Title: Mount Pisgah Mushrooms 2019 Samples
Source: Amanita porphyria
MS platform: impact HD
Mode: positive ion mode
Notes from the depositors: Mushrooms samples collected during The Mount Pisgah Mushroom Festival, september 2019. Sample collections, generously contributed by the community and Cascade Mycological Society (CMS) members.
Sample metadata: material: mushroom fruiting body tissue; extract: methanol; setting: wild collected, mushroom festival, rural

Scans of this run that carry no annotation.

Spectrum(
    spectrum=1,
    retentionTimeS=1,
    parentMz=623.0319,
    mz=np.array([289.9301, 331.9433, 351.9482, 353.9453, 393.9637, 413.9713, 415.9670, 455.9840, 475.9898, 477.9844, 540.0037, 541.0081, 558.0143, 623.0321]),
    ab=np.array([4, 8, 5, 4, 17, 10, 11, 18, 17, 28, 81, 7, 23, 100])
)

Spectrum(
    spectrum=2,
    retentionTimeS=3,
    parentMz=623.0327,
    mz=np.array([289.9289, 331.9449, 351.9533, 393.9630, 413.9703, 415.9661, 455.9827, 457.9822, 475.9883, 477.9845, 540.0047, 541.0062, 558.0157, 623.0314]),
    ab=np.array([5, 8, 6, 14, 11, 11, 13, 5, 17, 30, 81, 8, 28, 100])
)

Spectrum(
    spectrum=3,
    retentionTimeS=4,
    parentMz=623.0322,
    mz=np.array([331.9446, 351.9524, 393.9635, 413.9695, 415.9651, 455.9853, 457.9782, 475.9900, 477.9857, 478.9814, 540.0046, 541.0093, 558.0151, 623.0325]),
    ab=np.array([6, 5, 14, 12, 11, 11, 6, 15, 29, 4, 82, 10, 25, 100])
)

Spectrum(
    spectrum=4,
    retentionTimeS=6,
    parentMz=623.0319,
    mz=np.array([331.9416, 351.9513, 373.9553, 393.9617, 413.9727, 415.9654, 455.9814, 457.9786, 475.9892, 477.9849, 540.0034, 541.0103, 558.0139, 623.0321]),
    ab=np.array([6, 5, 4, 13, 7, 10, 14, 4, 14, 27, 77, 7, 25, 100])
)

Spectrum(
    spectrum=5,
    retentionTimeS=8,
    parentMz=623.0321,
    mz=np.array([331.9450, 351.9500, 393.9630, 395.9618, 413.9721, 415.9673, 455.9823, 475.9895, 477.9851, 478.9869, 540.0044, 541.0070, 558.0159, 623.0322]),
    ab=np.array([7, 6, 14, 4, 11, 11, 12, 16, 28, 5, 79, 9, 26, 100])
)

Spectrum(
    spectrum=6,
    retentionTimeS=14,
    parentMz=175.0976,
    mz=np.array([68.0153, 70.0310, 84.0485, 116.0423, 130.0707, 175.1005]),
    ab=np.array([5, 100, 15, 13, 21, 7])
)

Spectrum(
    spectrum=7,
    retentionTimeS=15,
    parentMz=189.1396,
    mz=np.array([70.0309, 72.0469, 82.0325, 84.0492, 85.0347, 115.0250, 117.0301, 130.0610, 132.0555, 133.0272, 143.0524, 148.0519, 159.0445, 160.0528]),
    ab=np.array([19, 4, 4, 100, 5, 17, 5, 21, 11, 12, 8, 12, 9, 73])
)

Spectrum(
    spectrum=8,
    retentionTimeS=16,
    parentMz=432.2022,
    mz=np.array([158.0376, 160.0542, 185.0788, 186.0848, 203.0998, 251.0914, 284.0735, 300.0689, 329.1340, 330.1368, 345.1301, 346.1326, 373.1254, 388.2106]),
    ab=np.array([17, 30, 98, 20, 44, 14, 72, 29, 100, 18, 76, 18, 14, 52])
)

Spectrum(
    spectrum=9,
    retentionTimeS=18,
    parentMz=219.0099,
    mz=np.array([104.0787, 115.0267, 130.0397, 132.0562, 134.0360, 142.0417, 146.0367, 148.0167, 148.0523, 150.0317, 158.0379, 159.0462, 160.0540, 176.0510]),
    ab=np.array([99, 10, 15, 13, 6, 6, 7, 13, 11, 6, 13, 12, 100, 32])
)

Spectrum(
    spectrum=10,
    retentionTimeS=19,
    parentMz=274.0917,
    mz=np.array([86.0659, 96.9994, 130.0250, 140.9873, 161.0467, 175.0981, 184.0405, 187.0168, 189.0140, 200.0668, 212.1103, 230.1226, 258.1187, 274.0912]),
    ab=np.array([6, 6, 6, 10, 11, 12, 6, 100, 6, 17, 14, 37, 9, 15])
)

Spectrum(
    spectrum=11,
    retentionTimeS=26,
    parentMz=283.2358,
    mz=np.array([72.0474, 97.0352, 120.0539, 126.0763, 127.0793, 128.0920, 154.0743, 196.1616, 206.1462, 207.1308, 224.1585, 225.1616]),
    ab=np.array([11, 11, 4, 91, 6, 4, 27, 22, 4, 4, 100, 12])
)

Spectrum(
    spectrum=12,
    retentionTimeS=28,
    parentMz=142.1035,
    mz=np.array([72.0477, 73.0514, 84.0122, 89.0087, 97.0352, 113.0015, 114.0186, 115.0264, 116.0302, 117.0298, 126.0108, 126.0746, 140.0083, 140.0251]),
    ab=np.array([100, 8, 8, 8, 7, 17, 7, 64, 16, 10, 14, 23, 7, 18])
)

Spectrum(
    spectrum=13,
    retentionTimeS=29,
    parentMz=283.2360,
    mz=np.array([72.0476, 97.0352, 105.0413, 120.0538, 126.0763, 127.0794, 128.0925, 154.0743, 196.1616, 206.1469, 224.1585, 225.1616, 266.1243]),
    ab=np.array([11, 10, 11, 10, 86, 6, 4, 26, 22, 3, 100, 12, 6])
)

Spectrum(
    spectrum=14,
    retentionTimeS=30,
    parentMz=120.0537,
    mz=np.array([77.0060, 91.0233, 92.0263, 93.0387, 95.0194, 102.0167, 103.0250, 104.0278, 105.0157, 105.0406, 106.0201, 118.0391, 120.0539]),
    ab=np.array([52, 39, 8, 3, 21, 7, 100, 13, 33, 4, 4, 7, 14])
)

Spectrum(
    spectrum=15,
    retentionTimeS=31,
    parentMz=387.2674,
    mz=np.array([97.0460, 176.0859, 204.1196, 206.1465, 207.1308, 230.1108, 232.1216, 258.1086, 259.1119, 300.1945, 301.1971, 328.1909, 329.1941, 387.2672]),
    ab=np.array([11, 30, 8, 27, 5, 21, 5, 100, 15, 47, 9, 60, 12, 5])
)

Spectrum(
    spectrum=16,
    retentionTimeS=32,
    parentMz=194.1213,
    mz=np.array([72.0475, 97.0461, 107.0209, 119.0219, 134.0347, 136.0502, 147.0562, 148.0522, 151.0630, 164.0724, 164.0959, 172.0542, 176.0857, 177.0887]),
    ab=np.array([21, 10, 44, 14, 24, 71, 10, 11, 9, 8, 40, 9, 100, 10])
)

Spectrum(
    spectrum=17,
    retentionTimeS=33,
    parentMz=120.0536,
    mz=np.array([65.0049, 77.0064, 78.0108, 91.0237, 92.0276, 95.0188, 102.0175, 103.0254, 104.0277, 105.0158, 105.0407, 117.0289, 118.0371, 120.0537]),
    ab=np.array([4, 57, 4, 48, 4, 22, 14, 100, 14, 33, 13, 4, 11, 17])
)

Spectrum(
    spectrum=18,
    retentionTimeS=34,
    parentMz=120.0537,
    mz=np.array([65.0038, 77.0058, 78.0080, 79.0227, 91.0234, 93.0392, 95.0188, 102.0175, 103.0253, 104.0281, 105.0160, 105.0422, 118.0381, 120.0541]),
    ab=np.array([6, 52, 5, 5, 33, 5, 25, 8, 100, 15, 44, 9, 5, 18])
)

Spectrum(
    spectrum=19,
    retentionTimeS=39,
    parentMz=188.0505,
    mz=np.array([86.0651, 91.0238, 115.0269, 116.0319, 117.0318, 118.0380, 119.0413, 142.0405, 143.0488, 144.0560, 145.0571, 146.0362, 155.0367, 170.0385]),
    ab=np.array([6, 21, 35, 6, 14, 100, 6, 22, 73, 23, 3, 34, 4, 10])
)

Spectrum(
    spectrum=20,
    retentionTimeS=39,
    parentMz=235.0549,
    mz=np.array([84.9970, 116.0226, 120.0538, 143.0359, 144.0390, 146.0362, 160.0530, 171.0337, 172.0371, 187.0298, 189.0457, 203.0986, 217.0432, 235.0543]),
    ab=np.array([3, 3, 9, 44, 4, 6, 7, 100, 9, 4, 7, 5, 7, 4])
)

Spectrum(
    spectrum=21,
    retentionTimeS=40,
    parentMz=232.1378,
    mz=np.array([72.0476, 84.9972, 86.0653, 127.0071, 143.0361, 144.0781, 146.0369, 160.0524, 169.0177, 171.0340, 173.0583, 187.0307, 203.0994, 232.1384]),
    ab=np.array([6, 100, 9, 12, 24, 9, 5, 6, 5, 51, 9, 9, 5, 8])
)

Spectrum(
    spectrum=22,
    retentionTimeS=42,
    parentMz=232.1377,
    mz=np.array([72.0477, 84.9970, 86.0652, 127.0061, 143.0369, 144.0774, 146.0361, 160.0535, 171.0333, 173.0596, 187.0300, 203.1001, 230.1124, 232.1415]),
    ab=np.array([6, 100, 9, 15, 6, 9, 6, 6, 15, 9, 11, 5, 7, 8])
)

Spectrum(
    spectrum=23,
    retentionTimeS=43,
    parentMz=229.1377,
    mz=np.array([69.0357, 70.0317, 72.0476, 84.9971, 86.0655, 99.9935, 116.0435, 127.0063, 128.0082, 144.0762, 155.0583, 185.0503, 185.1452, 188.0632]),
    ab=np.array([11, 100, 19, 99, 79, 7, 88, 43, 10, 8, 28, 7, 10, 11])
)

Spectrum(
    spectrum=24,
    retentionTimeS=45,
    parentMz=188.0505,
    mz=np.array([91.0236, 115.0269, 116.0325, 117.0309, 118.0381, 119.0414, 142.0409, 143.0485, 144.0557, 146.0361, 155.0367, 170.0385]),
    ab=np.array([18, 38, 8, 17, 100, 6, 21, 67, 25, 32, 5, 12])
)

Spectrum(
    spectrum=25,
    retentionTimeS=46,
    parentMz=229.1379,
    mz=np.array([69.0366, 70.0316, 72.0476, 84.9973, 86.0653, 116.0431, 117.0463, 127.0069, 155.0576, 156.0586, 185.0510, 185.1467, 188.0604, 229.1381]),
    ab=np.array([7, 100, 18, 31, 54, 80, 5, 33, 33, 6, 9, 6, 11, 8])
)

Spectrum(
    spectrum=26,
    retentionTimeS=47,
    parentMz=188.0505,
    mz=np.array([91.0239, 115.0264, 116.0316, 117.0306, 118.0380, 119.0420, 142.0408, 143.0487, 144.0558, 146.0357, 147.0385, 155.0375, 170.0393]),
    ab=np.array([19, 36, 7, 17, 100, 6, 25, 71, 27, 40, 5, 7, 11])
)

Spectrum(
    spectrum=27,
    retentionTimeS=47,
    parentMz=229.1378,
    mz=np.array([70.0316, 71.0360, 72.0472, 84.9968, 86.0651, 116.0435, 117.0467, 127.0065, 128.0078, 155.0581, 156.0573, 185.0529, 188.0634, 229.1361]),
    ab=np.array([84, 5, 23, 25, 55, 100, 5, 37, 7, 35, 5, 8, 9, 6])
)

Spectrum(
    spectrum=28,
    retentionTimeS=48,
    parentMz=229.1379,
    mz=np.array([70.0315, 71.0356, 72.0475, 84.9970, 86.0651, 99.9926, 116.0436, 127.0064, 128.0081, 155.0587, 156.0597, 185.0518, 188.0629, 229.1368]),
    ab=np.array([89, 5, 31, 13, 61, 6, 100, 30, 9, 39, 9, 11, 8, 7])
)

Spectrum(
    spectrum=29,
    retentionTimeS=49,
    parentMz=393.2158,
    mz=np.array([150.0676, 164.0847, 188.0509, 194.0971, 212.1099, 216.1055, 230.1222, 231.1254, 307.1537, 309.1686, 310.1719, 339.1808, 355.1771, 357.1924]),
    ab=np.array([10, 24, 7, 8, 22, 18, 100, 12, 25, 39, 7, 8, 27, 13])
)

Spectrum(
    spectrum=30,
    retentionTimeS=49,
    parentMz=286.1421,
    mz=np.array([72.0473, 105.0412, 107.0207, 126.0747, 134.0715, 136.0506, 164.0959, 176.0858, 194.1218, 225.1617, 248.1138, 266.1244, 267.1282, 286.1418]),
    ab=np.array([13, 100, 15, 12, 22, 11, 34, 56, 29, 15, 20, 50, 12, 35])
)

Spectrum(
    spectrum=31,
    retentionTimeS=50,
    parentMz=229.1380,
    mz=np.array([70.0315, 72.0475, 84.9967, 86.0652, 99.9921, 116.0433, 117.0465, 127.0068, 128.0079, 155.0593, 156.0566, 185.0499, 188.0613, 229.1356]),
    ab=np.array([78, 23, 6, 79, 6, 100, 5, 46, 12, 29, 5, 9, 7, 7])
)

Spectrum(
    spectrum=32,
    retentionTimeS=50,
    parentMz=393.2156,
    mz=np.array([150.0677, 164.0849, 182.0972, 188.0506, 198.0938, 212.1104, 216.1053, 230.1222, 231.1253, 307.1535, 309.1692, 339.1821, 355.1765, 357.1923]),
    ab=np.array([14, 21, 7, 7, 9, 23, 21, 100, 12, 26, 42, 8, 27, 15])
)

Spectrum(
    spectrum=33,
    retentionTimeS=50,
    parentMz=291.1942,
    mz=np.array([107.0210, 119.0222, 120.0542, 130.0406, 134.0348, 136.0507, 146.0359, 160.0534, 186.0348, 194.1221, 230.1211, 257.0766, 286.1408, 291.1938]),
    ab=np.array([10, 12, 14, 8, 17, 100, 32, 13, 26, 23, 10, 12, 8, 29])
)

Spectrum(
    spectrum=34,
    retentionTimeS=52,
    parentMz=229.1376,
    mz=np.array([70.0316, 72.0476, 84.0484, 86.0654, 99.9931, 116.0435, 127.0062, 128.0083, 143.0042, 155.0578, 156.0587, 185.0504, 188.0622, 229.1374]),
    ab=np.array([56, 26, 6, 58, 5, 100, 33, 13, 5, 26, 8, 6, 7, 6])
)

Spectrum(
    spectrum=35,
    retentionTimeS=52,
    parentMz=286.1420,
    mz=np.array([72.0479, 105.0411, 107.0209, 126.0758, 134.0712, 136.0504, 164.0962, 172.0544, 176.0858, 194.1214, 225.1612, 248.1126, 266.1250, 286.1418]),
    ab=np.array([20, 100, 22, 20, 18, 18, 58, 13, 67, 35, 20, 25, 56, 50])
)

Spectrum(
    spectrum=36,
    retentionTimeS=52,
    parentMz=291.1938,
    mz=np.array([107.0205, 119.0225, 120.0543, 134.0352, 136.0504, 146.0359, 160.0537, 176.0496, 186.0352, 188.0504, 194.1216, 230.1212, 257.0792, 291.1942]),
    ab=np.array([12, 11, 18, 17, 100, 37, 20, 11, 37, 11, 20, 13, 12, 28])
)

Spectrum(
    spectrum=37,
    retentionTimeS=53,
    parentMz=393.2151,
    mz=np.array([150.0675, 164.0845, 182.0964, 198.0929, 212.1099, 216.1053, 230.1219, 231.1249, 307.1529, 309.1688, 310.1723, 339.1805, 355.1764, 357.1924]),
    ab=np.array([22, 22, 10, 13, 22, 32, 100, 13, 28, 53, 9, 11, 25, 16])
)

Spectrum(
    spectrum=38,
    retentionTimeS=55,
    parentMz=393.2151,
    mz=np.array([150.0677, 164.0846, 182.0972, 198.0937, 212.1097, 216.1048, 230.1219, 231.1254, 307.1534, 309.1689, 310.1717, 339.1808, 355.1767, 357.1927]),
    ab=np.array([26, 23, 11, 15, 23, 40, 100, 12, 27, 56, 9, 12, 23, 16])
)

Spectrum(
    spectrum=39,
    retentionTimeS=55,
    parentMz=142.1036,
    mz=np.array([58.0300, 72.0474, 90.0169, 91.0229, 97.0346, 112.0714, 113.0003, 115.0268, 116.0249, 117.0326, 126.0741, 127.0283, 128.0908, 140.0251]),
    ab=np.array([8, 89, 6, 12, 7, 7, 7, 100, 17, 10, 31, 7, 9, 8])
)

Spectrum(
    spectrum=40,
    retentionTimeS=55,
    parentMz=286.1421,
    mz=np.array([72.0483, 105.0413, 107.0203, 126.0766, 127.0791, 136.0502, 164.0955, 172.0536, 176.0856, 194.1214, 195.0560, 225.1622, 266.1256, 286.1427]),
    ab=np.array([21, 62, 27, 34, 18, 32, 75, 17, 100, 41, 16, 38, 32, 60])
)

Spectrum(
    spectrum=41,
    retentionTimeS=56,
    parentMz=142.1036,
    mz=np.array([72.0475, 73.0505, 91.0233, 98.9493, 115.0260, 116.0264, 117.0397, 118.0474, 126.0741, 127.0288, 127.0776, 128.0247, 128.0929, 140.0247]),
    ab=np.array([81, 10, 12, 5, 100, 26, 35, 7, 14, 8, 7, 9, 7, 9])
)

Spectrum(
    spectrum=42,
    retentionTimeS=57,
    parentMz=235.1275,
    mz=np.array([105.0410, 120.0533, 132.0551, 133.0264, 134.0345, 143.0360, 146.0356, 147.0434, 162.0690, 171.0334, 174.0693, 175.0410, 187.0301, 190.0663]),
    ab=np.array([20, 71, 50, 63, 53, 16, 36, 23, 51, 30, 15, 100, 39, 76])
)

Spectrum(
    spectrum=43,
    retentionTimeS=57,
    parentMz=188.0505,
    mz=np.array([91.0237, 115.0267, 116.0321, 117.0303, 118.0379, 119.0411, 142.0406, 143.0485, 144.0557, 146.0359, 155.0370, 170.0382]),
    ab=np.array([20, 38, 7, 16, 100, 6, 23, 69, 23, 31, 6, 10])
)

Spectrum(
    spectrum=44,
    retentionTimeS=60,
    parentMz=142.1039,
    mz=np.array([72.0474, 84.0121, 91.0232, 92.0190, 97.0340, 98.0300, 113.0041, 115.0272, 116.0343, 117.0414, 124.0470, 126.0093, 126.0735, 127.0258]),
    ab=np.array([100, 12, 14, 6, 6, 7, 8, 85, 16, 33, 9, 9, 28, 6])
)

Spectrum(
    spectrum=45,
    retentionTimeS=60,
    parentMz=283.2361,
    mz=np.array([72.0479, 97.0357, 120.0538, 126.0764, 127.0787, 154.0741, 164.0956, 166.0647, 176.0848, 194.1231, 196.1613, 207.1296, 224.1587, 225.1624]),
    ab=np.array([11, 10, 25, 80, 7, 22, 5, 5, 11, 6, 22, 5, 100, 11])
)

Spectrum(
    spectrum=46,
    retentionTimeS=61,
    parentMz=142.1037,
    mz=np.array([72.0476, 97.0010, 97.0365, 104.0194, 111.0654, 112.0135, 115.0272, 116.0236, 117.0301, 117.0437, 126.0727, 127.0302, 128.0227, 140.0258]),
    ab=np.array([100, 8, 13, 6, 8, 6, 73, 9, 13, 15, 31, 8, 6, 8])
)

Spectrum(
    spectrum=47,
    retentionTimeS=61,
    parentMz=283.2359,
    mz=np.array([72.0477, 97.0351, 120.0542, 126.0765, 130.0390, 136.0367, 154.0741, 164.0954, 175.0667, 176.0855, 196.1609, 207.1312, 224.1587, 225.1604]),
    ab=np.array([13, 12, 31, 83, 6, 4, 29, 8, 6, 9, 22, 5, 100, 10])
)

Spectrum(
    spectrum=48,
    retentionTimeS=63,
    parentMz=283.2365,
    mz=np.array([72.0479, 97.0350, 120.0536, 121.0575, 126.0761, 127.0787, 130.0395, 136.0481, 154.0748, 164.0957, 176.0863, 196.1621, 224.1583, 225.1624]),
    ab=np.array([11, 8, 28, 5, 89, 6, 5, 6, 23, 7, 7, 20, 100, 9])
)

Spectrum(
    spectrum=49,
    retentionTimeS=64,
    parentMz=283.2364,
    mz=np.array([72.0471, 97.0342, 98.0670, 107.0200, 120.0541, 126.0763, 136.0384, 154.0737, 172.0526, 175.0649, 176.0853, 196.1618, 224.1583, 225.1623]),
    ab=np.array([12, 7, 4, 5, 35, 92, 7, 27, 5, 4, 7, 25, 100, 11])
)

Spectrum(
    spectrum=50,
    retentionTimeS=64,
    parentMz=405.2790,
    mz=np.array([154.0629, 176.0858, 185.1444, 189.0826, 201.0830, 202.0886, 244.1033, 248.1238, 249.1264, 318.1500, 334.1434, 346.1476, 346.2009, 405.2776]),
    ab=np.array([15, 28, 17, 10, 22, 10, 12, 100, 15, 10, 12, 20, 11, 19])
)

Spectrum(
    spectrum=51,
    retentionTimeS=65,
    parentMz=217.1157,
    mz=np.array([118.0382, 127.0074, 130.0401, 144.0558, 146.0360, 158.0387, 159.0459, 160.0517, 171.0444, 174.0698, 186.0717, 187.0664, 202.0905, 217.1161]),
    ab=np.array([17, 15, 20, 14, 34, 18, 41, 23, 18, 91, 19, 100, 72, 25])
)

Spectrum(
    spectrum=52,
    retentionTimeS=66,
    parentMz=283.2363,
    mz=np.array([72.0474, 97.0359, 105.0414, 120.0539, 126.0763, 128.0919, 136.0380, 154.0739, 164.0966, 176.0851, 194.1210, 196.1613, 224.1586, 225.1618]),
    ab=np.array([15, 13, 5, 19, 94, 5, 7, 26, 5, 6, 6, 26, 100, 13])
)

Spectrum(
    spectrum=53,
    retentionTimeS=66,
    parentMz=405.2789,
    mz=np.array([154.0628, 176.0859, 185.1442, 189.0821, 201.0831, 202.0897, 219.0950, 244.1006, 248.1245, 249.1261, 318.1534, 346.1465, 346.2015, 405.2795]),
    ab=np.array([17, 24, 15, 12, 14, 10, 12, 11, 100, 16, 10, 13, 10, 21])
)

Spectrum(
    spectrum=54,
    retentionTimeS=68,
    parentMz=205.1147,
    mz=np.array([107.0212, 115.0269, 117.0302, 118.0373, 130.0392, 132.0195, 132.0552, 133.0380, 142.0406, 143.0490, 146.0357, 159.0449, 160.0530, 161.0570]),
    ab=np.array([5, 14, 8, 9, 4, 5, 19, 5, 7, 7, 11, 6, 100, 8])
)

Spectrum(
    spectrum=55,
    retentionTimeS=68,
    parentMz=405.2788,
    mz=np.array([127.0603, 154.0635, 176.0856, 185.1449, 189.0821, 201.0834, 203.0995, 244.1017, 248.1239, 249.1254, 291.1001, 318.1522, 346.2007, 405.2797]),
    ab=np.array([12, 19, 30, 15, 11, 20, 9, 13, 100, 15, 10, 11, 14, 23])
)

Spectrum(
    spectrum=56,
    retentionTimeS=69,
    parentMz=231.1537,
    mz=np.array([70.0315, 72.0471, 86.0648, 99.9914, 110.0436, 116.0435, 127.0062, 130.0402, 132.0766, 146.0354, 160.0506, 185.0498, 187.0312, 188.0626]),
    ab=np.array([64, 85, 77, 11, 7, 100, 82, 7, 12, 9, 9, 8, 7, 7])
)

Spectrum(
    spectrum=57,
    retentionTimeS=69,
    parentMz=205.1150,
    mz=np.array([107.0207, 115.0264, 117.0310, 118.0379, 130.0401, 132.0200, 132.0551, 133.0385, 142.0404, 143.0482, 146.0358, 159.0450, 160.0528, 161.0562]),
    ab=np.array([4, 12, 6, 7, 5, 4, 15, 4, 8, 6, 9, 7, 100, 7])
)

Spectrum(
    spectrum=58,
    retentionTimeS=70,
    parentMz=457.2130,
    mz=np.array([86.0653, 136.0495, 164.0841, 212.1100, 214.0693, 230.1223, 260.0779, 280.1043, 295.1535, 371.1153, 373.1672, 374.1699, 403.1778, 421.1901]),
    ab=np.array([11, 35, 38, 29, 23, 57, 12, 25, 12, 23, 100, 29, 20, 36])
)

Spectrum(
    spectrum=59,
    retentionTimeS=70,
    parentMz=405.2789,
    mz=np.array([122.0332, 127.0602, 154.0631, 176.0859, 185.1436, 201.0836, 202.0898, 203.0992, 244.1019, 248.1236, 249.1274, 318.1533, 346.2029, 405.2779]),
    ab=np.array([8, 9, 13, 34, 13, 19, 9, 9, 13, 100, 14, 9, 9, 20])
)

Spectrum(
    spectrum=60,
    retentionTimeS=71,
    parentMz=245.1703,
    mz=np.array([69.0359, 84.0124, 84.9973, 86.0662, 90.0242, 97.0357, 112.0109, 125.9992, 126.0649, 144.0404, 144.0775, 185.1442, 187.0747, 245.1699]),
    ab=np.array([5, 4, 74, 4, 12, 6, 8, 5, 6, 4, 5, 6, 5, 100])
)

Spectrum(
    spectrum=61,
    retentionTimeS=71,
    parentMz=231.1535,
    mz=np.array([70.0312, 72.0473, 86.0653, 99.9945, 116.0427, 117.0458, 127.0065, 146.0366, 160.0545, 170.0406, 176.0855, 182.1092, 185.0514, 186.0758]),
    ab=np.array([32, 100, 41, 4, 44, 6, 58, 6, 6, 6, 5, 5, 9, 5])
)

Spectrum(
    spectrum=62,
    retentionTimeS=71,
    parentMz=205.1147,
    mz=np.array([115.0266, 117.0303, 118.0381, 130.0395, 132.0187, 132.0550, 133.0383, 134.0336, 142.0405, 143.0477, 146.0359, 159.0447, 160.0530, 161.0565]),
    ab=np.array([11, 5, 6, 4, 5, 16, 5, 4, 6, 6, 7, 8, 100, 8])
)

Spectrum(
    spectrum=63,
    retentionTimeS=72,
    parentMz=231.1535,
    mz=np.array([70.0317, 72.0473, 73.0513, 86.0652, 87.0687, 91.0235, 116.0434, 117.0472, 127.0065, 130.0388, 132.0766, 160.0539, 170.0396, 185.0519]),
    ab=np.array([21, 100, 3, 47, 4, 3, 48, 5, 55, 4, 5, 9, 9, 9])
)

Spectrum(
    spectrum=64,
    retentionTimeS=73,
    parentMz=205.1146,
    mz=np.array([115.0270, 117.0308, 118.0379, 130.0397, 132.0187, 132.0549, 133.0371, 142.0402, 143.0486, 146.0357, 159.0452, 160.0528, 161.0556, 178.0296]),
    ab=np.array([10, 8, 4, 4, 6, 16, 4, 7, 5, 6, 8, 100, 7, 5])
)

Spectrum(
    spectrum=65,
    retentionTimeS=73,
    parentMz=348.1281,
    mz=np.array([91.0237, 119.0224, 125.9984, 127.0061, 174.0699, 183.0707, 185.0776, 186.0808, 217.0616, 217.1159, 245.0583, 246.0627, 261.0555, 304.1359]),
    ab=np.array([14, 17, 42, 21, 35, 16, 100, 8, 12, 9, 64, 8, 7, 16])
)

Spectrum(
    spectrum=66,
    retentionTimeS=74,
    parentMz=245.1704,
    mz=np.array([60.0465, 69.0363, 84.0128, 84.9972, 85.9997, 86.0654, 90.0239, 97.0352, 112.0113, 126.0661, 144.0773, 185.1445, 187.0766, 245.1700]),
    ab=np.array([4, 7, 7, 91, 5, 5, 10, 5, 8, 5, 9, 7, 5, 100])
)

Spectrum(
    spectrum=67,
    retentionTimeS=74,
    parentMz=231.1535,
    mz=np.array([70.0320, 72.0471, 86.0654, 87.0688, 99.9915, 116.0433, 117.0460, 127.0057, 132.0766, 146.0363, 160.0533, 170.0382, 185.0501, 186.0758]),
    ab=np.array([18, 100, 36, 6, 6, 43, 5, 60, 6, 6, 5, 9, 12, 7])
)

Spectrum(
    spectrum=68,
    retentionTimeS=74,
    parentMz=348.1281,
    mz=np.array([91.0236, 119.0223, 125.9981, 127.0058, 174.0702, 183.0713, 184.0755, 185.0778, 186.0812, 217.0625, 245.0585, 246.0619, 261.0537, 304.1356]),
    ab=np.array([17, 19, 47, 25, 21, 19, 8, 100, 11, 12, 69, 9, 7, 16])
)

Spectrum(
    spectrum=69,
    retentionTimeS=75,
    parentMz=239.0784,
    mz=np.array([118.0376, 130.0390, 146.0357, 158.0364, 159.0452, 160.0492, 174.0336, 192.0444, 194.0173, 195.0189, 196.0148, 237.1379]),
    ab=np.array([6, 15, 21, 14, 92, 10, 10, 6, 100, 9, 21, 3])
)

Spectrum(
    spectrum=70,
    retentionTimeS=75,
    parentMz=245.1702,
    mz=np.array([69.0364, 84.0124, 84.9970, 85.9996, 86.0653, 90.0239, 112.0114, 126.0653, 144.0780, 160.0536, 185.1449, 187.0764, 199.0681, 245.1702]),
    ab=np.array([6, 7, 98, 7, 9, 13, 7, 5, 9, 5, 7, 8, 4, 100])
)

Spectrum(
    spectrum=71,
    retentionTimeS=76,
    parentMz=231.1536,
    mz=np.array([70.0317, 72.0470, 86.0654, 99.9928, 116.0430, 117.0447, 127.0061, 128.0085, 132.0770, 158.0344, 160.0523, 170.0386, 185.0522, 186.0833]),
    ab=np.array([24, 100, 53, 12, 57, 9, 98, 12, 13, 9, 18, 18, 13, 7])
)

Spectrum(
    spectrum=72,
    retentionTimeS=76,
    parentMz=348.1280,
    mz=np.array([91.0239, 119.0222, 125.9984, 127.0060, 174.0705, 183.0713, 184.0762, 185.0780, 186.0799, 217.0615, 245.0584, 246.0620, 261.0535, 304.1363]),
    ab=np.array([18, 23, 41, 23, 7, 20, 6, 100, 9, 15, 71, 10, 6, 18])
)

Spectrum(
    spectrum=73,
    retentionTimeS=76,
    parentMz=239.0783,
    mz=np.array([118.0374, 127.0071, 130.0384, 131.0400, 132.0205, 146.0359, 158.0380, 159.0456, 160.0493, 174.0336, 192.0457, 194.0172, 195.0206, 196.0144]),
    ab=np.array([10, 6, 12, 3, 3, 26, 14, 99, 11, 20, 10, 100, 12, 21])
)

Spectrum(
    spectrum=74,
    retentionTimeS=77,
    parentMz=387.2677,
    mz=np.array([97.0461, 176.0859, 204.1194, 206.1464, 230.1173, 232.1226, 258.1088, 259.1121, 300.1949, 301.1974, 307.1531, 328.1913, 329.1938, 355.1771]),
    ab=np.array([10, 29, 9, 25, 37, 6, 100, 14, 56, 11, 8, 67, 12, 6])
)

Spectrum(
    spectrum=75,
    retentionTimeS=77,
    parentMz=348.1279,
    mz=np.array([91.0239, 119.0220, 125.9984, 127.0057, 141.9951, 183.0714, 184.0766, 185.0778, 186.0797, 217.0620, 245.0586, 246.0618, 261.0553, 304.1352]),
    ab=np.array([17, 21, 44, 22, 4, 16, 6, 100, 9, 14, 70, 10, 5, 17])
)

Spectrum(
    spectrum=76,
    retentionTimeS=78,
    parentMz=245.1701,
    mz=np.array([69.0359, 84.0119, 84.9969, 86.0651, 90.0243, 97.0350, 112.0106, 126.0651, 144.0401, 144.0771, 160.0525, 185.1441, 187.0755, 245.1705]),
    ab=np.array([3, 5, 84, 7, 17, 5, 9, 6, 3, 10, 3, 7, 6, 100])
)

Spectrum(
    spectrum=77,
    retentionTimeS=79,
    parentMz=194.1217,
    mz=np.array([72.0476, 91.0236, 107.0207, 119.0223, 122.0337, 126.0719, 134.0344, 136.0506, 146.0358, 151.0631, 164.0956, 172.0544, 176.0859, 190.0656]),
    ab=np.array([31, 11, 54, 19, 11, 12, 29, 80, 11, 10, 40, 10, 100, 12])
)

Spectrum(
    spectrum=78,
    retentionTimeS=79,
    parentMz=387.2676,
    mz=np.array([97.0464, 176.0859, 204.1197, 206.1467, 230.1177, 232.1228, 258.1089, 259.1120, 300.1947, 301.1973, 307.1525, 328.1912, 329.1942, 355.1771]),
    ab=np.array([10, 30, 10, 26, 39, 6, 100, 16, 61, 11, 8, 66, 12, 7])
)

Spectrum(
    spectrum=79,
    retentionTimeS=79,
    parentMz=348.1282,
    mz=np.array([91.0236, 119.0221, 125.9983, 127.0057, 183.0710, 184.0771, 185.0777, 186.0802, 187.0750, 217.0611, 245.0583, 246.0618, 261.0542, 304.1356]),
    ab=np.array([16, 20, 42, 21, 18, 7, 100, 7, 4, 11, 69, 8, 7, 20])
)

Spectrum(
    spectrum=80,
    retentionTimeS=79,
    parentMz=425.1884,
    mz=np.array([86.0649, 136.0498, 150.0680, 164.0849, 196.1135, 212.1107, 214.0900, 216.1050, 230.1223, 341.1438, 343.1557, 371.1526, 389.1640, 390.1659]),
    ab=np.array([23, 17, 18, 50, 19, 36, 23, 20, 100, 74, 32, 33, 66, 19])
)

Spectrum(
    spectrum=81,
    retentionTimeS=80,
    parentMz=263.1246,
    mz=np.array([70.0322, 72.0482, 86.0660, 103.0255, 105.0414, 110.0431, 120.0542, 123.0530, 136.0500, 146.0367, 151.0535, 170.0381, 188.0479, 202.0233]),
    ab=np.array([34, 15, 10, 10, 9, 9, 100, 13, 9, 15, 9, 8, 10, 8])
)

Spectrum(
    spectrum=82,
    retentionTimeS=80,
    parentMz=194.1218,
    mz=np.array([72.0477, 91.0234, 97.0457, 107.0206, 119.0220, 122.0344, 126.0737, 134.0346, 136.0505, 146.0370, 164.0961, 176.0857, 177.0892, 190.0666]),
    ab=np.array([40, 14, 10, 57, 17, 11, 11, 29, 84, 10, 41, 100, 10, 10])
)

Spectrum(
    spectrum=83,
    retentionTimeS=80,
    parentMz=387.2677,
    mz=np.array([97.0463, 176.0858, 204.1200, 206.1463, 230.1183, 258.1089, 259.1124, 300.1949, 301.1976, 307.1538, 328.1912, 329.1942, 330.2052, 355.1771]),
    ab=np.array([10, 27, 10, 26, 38, 100, 14, 67, 12, 8, 62, 13, 5, 7])
)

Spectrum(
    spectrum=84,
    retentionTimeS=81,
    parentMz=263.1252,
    mz=np.array([70.0315, 72.0475, 84.9976, 86.0651, 103.0247, 105.0430, 120.0534, 123.0528, 146.0357, 151.0525, 166.0647, 170.0388, 188.0495, 202.0247]),
    ab=np.array([37, 17, 7, 14, 11, 10, 100, 10, 19, 14, 8, 15, 21, 7])
)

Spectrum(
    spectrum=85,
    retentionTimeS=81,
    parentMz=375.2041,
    mz=np.array([86.0649, 150.0672, 158.0375, 159.0452, 160.0525, 164.0854, 216.1038, 230.1216, 244.0932, 286.1798, 309.1698, 328.0637, 331.0828, 359.0768]),
    ab=np.array([65, 38, 33, 30, 93, 36, 58, 100, 27, 28, 41, 62, 41, 40])
)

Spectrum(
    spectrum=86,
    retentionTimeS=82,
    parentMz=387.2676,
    mz=np.array([97.0460, 176.0857, 204.1193, 206.1463, 230.1172, 232.1216, 258.1087, 259.1117, 300.1950, 301.1974, 307.1534, 328.1912, 329.1945, 355.1766]),
    ab=np.array([12, 29, 10, 26, 38, 5, 100, 15, 73, 15, 10, 70, 13, 7])
)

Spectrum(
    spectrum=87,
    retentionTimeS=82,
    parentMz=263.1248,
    mz=np.array([70.0314, 72.0472, 84.9974, 86.0657, 91.0241, 103.0250, 120.0540, 123.0532, 132.0548, 146.0353, 151.0515, 170.0406, 188.0511, 202.0234]),
    ab=np.array([31, 21, 7, 11, 10, 17, 100, 10, 7, 17, 16, 9, 14, 14])
)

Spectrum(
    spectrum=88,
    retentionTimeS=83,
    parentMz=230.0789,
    mz=np.array([70.0322, 86.0646, 99.9919, 110.0445, 116.0443, 125.9980, 127.0065, 128.0048, 143.0040, 170.0394, 183.0371, 185.0510, 186.0887, 201.0466]),
    ab=np.array([6, 11, 13, 7, 10, 6, 100, 4, 7, 8, 4, 5, 6, 6])
)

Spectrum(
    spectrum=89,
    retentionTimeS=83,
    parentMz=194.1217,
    mz=np.array([72.0473, 91.0236, 107.0206, 119.0219, 126.0728, 134.0347, 136.0505, 146.0359, 148.0524, 164.0956, 172.0545, 176.0858, 177.0896, 190.0667]),
    ab=np.array([35, 12, 55, 12, 12, 31, 82, 14, 10, 36, 10, 100, 12, 10])
)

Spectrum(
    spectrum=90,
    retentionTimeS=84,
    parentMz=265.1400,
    mz=np.array([70.0310, 72.0472, 84.9969, 86.0654, 103.0250, 105.0405, 110.0432, 120.0537, 121.0568, 122.0433, 123.0558, 125.9986, 151.0516, 166.0638]),
    ab=np.array([11, 19, 5, 8, 8, 9, 7, 100, 6, 5, 8, 4, 20, 8])
)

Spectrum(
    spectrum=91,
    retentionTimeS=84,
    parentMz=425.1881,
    mz=np.array([120.0539, 136.0506, 150.0677, 164.0842, 198.0934, 212.1095, 216.1053, 230.1220, 264.1089, 341.1419, 343.1545, 373.1671, 389.1638, 391.1779]),
    ab=np.array([22, 18, 52, 31, 26, 19, 58, 59, 25, 49, 100, 28, 41, 25])
)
